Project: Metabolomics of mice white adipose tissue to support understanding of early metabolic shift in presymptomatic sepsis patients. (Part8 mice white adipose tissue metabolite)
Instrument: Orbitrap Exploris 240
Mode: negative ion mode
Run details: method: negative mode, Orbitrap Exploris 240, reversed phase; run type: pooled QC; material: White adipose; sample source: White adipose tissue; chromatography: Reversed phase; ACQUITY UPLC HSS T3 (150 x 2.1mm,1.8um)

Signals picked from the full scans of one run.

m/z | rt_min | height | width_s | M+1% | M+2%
102.934 | 2.76 | 9.2e4 | 29 | - | -
498.785 | 2.76 | 5.7e4 | 91 | - | -
148.919 | 2.78 | 5.8e4 | 147 | - | -
238.875 | 2.80 | 1.3e5 | 92 | - | -
240.872 | 2.80 | 5.0e4 | 91 | - | -
145.941 | 2.81 | 5.5e4 | 36 | - | -
246.965 | 2.83 | 3.1e4 | 112 | - | -
297.955 | 2.85 | 4.5e4 | 4 | - | -
133.907 | 2.86 | 1.1e5 | 31 | - | -
287.926 | 2.86 | 8.1e4 | 4 | - | -
289.923 | 2.86 | 5.2e4 | 4 | - | -
248.904 | 2.88 | 9.3e4 | 109 | - | -
322.045 | 2.88 | 5.6e4 | 5 | - | -
216.870 | 2.90 | 3.9e4 | 32 | - | -
267.887 | 2.92 | 3.8e4 | 65 | - | -
463.794 | 2.93 | 5.3e4 | 110 | - | -
455.787 | 2.97 | 3.7e4 | 90 | - | -
171.879 | 2.98 | 5.0e4 | 52 | - | -
192.929 | 3.00 | 4.3e4 | 129 | - | -
245.114 | 3.03 | 6.4e4 | 5 | - | -
187.109 | 3.07 | 8.4e4 | 5 | - | -
242.887 | 3.07 | 6.8e4 | 91 | - | -
145.881 | 3.07 | 6.6e4 | 91 | - | -
119.908 | 3.09 | 5.1e4 | 6 | - | -
295.882 | 3.09 | 3.2e4 | 55 | - | -
133.907 | 3.14 | 1.1e5 | 10 | - | -
352.853 | 3.14 | 8.4e4 | 90 | - | -
216.870 | 3.16 | 3.4e4 | 34 | - | -
293.885 | 3.17 | 1.0e5 | 92 | - | -
210.879 | 3.17 | 5.6e4 | 82 | - | -
500.785 | 3.20 | 5.0e4 | 82 | - | -
646.686 | 3.21 | 3.4e4 | 12 | - | -
453.786 | 3.23 | 7.5e4 | 106 | - | -
496.790 | 3.25 | 6.1e4 | 93 | - | -
169.907 | 3.26 | 7.7e4 | 92 | - | -
387.001 | 3.31 | 3.8e4 | 6 | - | -
366.943 | 3.31 | 3.8e4 | 5 | - | -
242.078 | 3.32 | 1.4e5 | 5 | 11 | -
137.036 | 3.32 | 3.4e4 | 4 | - | -
102.934 | 3.36 | 8.0e4 | 25 | - | -
334.838 | 3.36 | 3.5e4 | 31 | - | -
173.987 | 3.38 | 3.6e4 | 5 | - | -
611.718 | 3.44 | 4.0e4 | 83 | - | -
654.720 | 3.44 | 3.2e4 | 52 | - | -
656.715 | 3.48 | 1.1e5 | 84 | - | -
123.902 | 3.49 | 1.7e5 | 49 | - | -
189.871 | 3.49 | 1.4e5 | 91 | - | -
223.902 | 3.49 | 1.4e5 | 110 | - | -
133.907 | 3.49 | 1.1e5 | 37 | - | -
275.919 | 3.49 | 8.2e4 | 91 | - | -
173.926 | 3.53 | 1.7e5 | 5 | - | -
144.923 | 3.53 | 1.4e5 | 12 | 15 | -
119.908 | 3.53 | 1.1e5 | 5 | - | -
143.884 | 3.53 | 9.5e4 | 91 | - | -
85.947 | 3.53 | 9.1e4 | 7 | - | -
303.913 | 3.53 | 8.7e4 | 92 | - | -
101.934 | 3.53 | 6.0e4 | 4 | - | -
309.856 | 3.53 | 4.9e4 | 91 | - | -
134.895 | 3.53 | 4.4e4 | 5 | - | -
115.921 | 3.53 | 4.3e4 | 5 | - | -
163.897 | 3.53 | 4.2e4 | 5 | - | -
216.871 | 3.53 | 3.7e4 | 42 | - | -
130.936 | 3.53 | 3.5e4 | 7 | - | -
173.093 | 3.53 | 3.4e4 | 5 | - | -
224.921 | 3.53 | 3.2e4 | 39 | - | -
117.929 | 3.55 | 3.5e4 | 126 | - | -
102.934 | 3.61 | 7.8e4 | 18 | - | -
220.909 | 3.61 | 6.7e4 | 109 | - | -
657.716 | 3.67 | 3.3e4 | 17 | - | -
123.902 | 3.70 | 1.6e5 | 4 | - | -
155.910 | 3.70 | 5.4e4 | 110 | - | -
104.929 | 3.70 | 3.5e4 | 155 | - | -
311.944 | 3.76 | 4.7e4 | 5 | - | -
166.013 | 3.76 | 3.5e4 | 6 | - | -
281.014 | 3.76 | 3.5e4 | 6 | - | -
264.919 | 3.77 | 5.0e4 | 5 | - | -
312.952 | 3.77 | 4.0e4 | 5 | - | -
266.917 | 3.77 | 3.8e4 | 5 | - | -
123.902 | 3.80 | 1.6e5 | 7 | - | -
151.897 | 3.81 | 3.4e4 | 92 | - | -
276.018 | 3.82 | 6.0e4 | 4 | - | -
275.010 | 3.83 | 1.1e5 | 5 | - | -
145.941 | 3.84 | 5.1e4 | 10 | - | -
556.720 | 3.88 | 3.3e4 | 10 | - | -
133.907 | 3.93 | 1.0e5 | 7 | - | -
102.934 | 3.94 | 8.5e4 | 100 | - | -
129.936 | 3.95 | 1.7e5 | 4 | - | -
216.871 | 3.95 | 3.2e4 | 6 | - | -
205.936 | 3.97 | 5.3e4 | 131 | - | -
304.869 | 3.99 | 1.9e5 | 150 | - | -
548.939 | 3.99 | 3.7e4 | 8 | - | -
136.910 | 4.00 | 2.0e5 | 9 | - | -
606.944 | 4.00 | 1.6e5 | 7 | 33 | -
399.065 | 4.00 | 1.4e5 | 7 | - | -
432.011 | 4.00 | 8.6e4 | 6 | - | -
403.008 | 4.00 | 7.6e4 | 7 | - | -
213.918 | 4.00 | 5.8e4 | 8 | - | -
308.864 | 4.00 | 5.0e4 | 37 | - | -
89.941 | 4.00 | 3.5e4 | 18 | - | -
589.942 | 4.00 | 3.4e4 | 6 | - | -
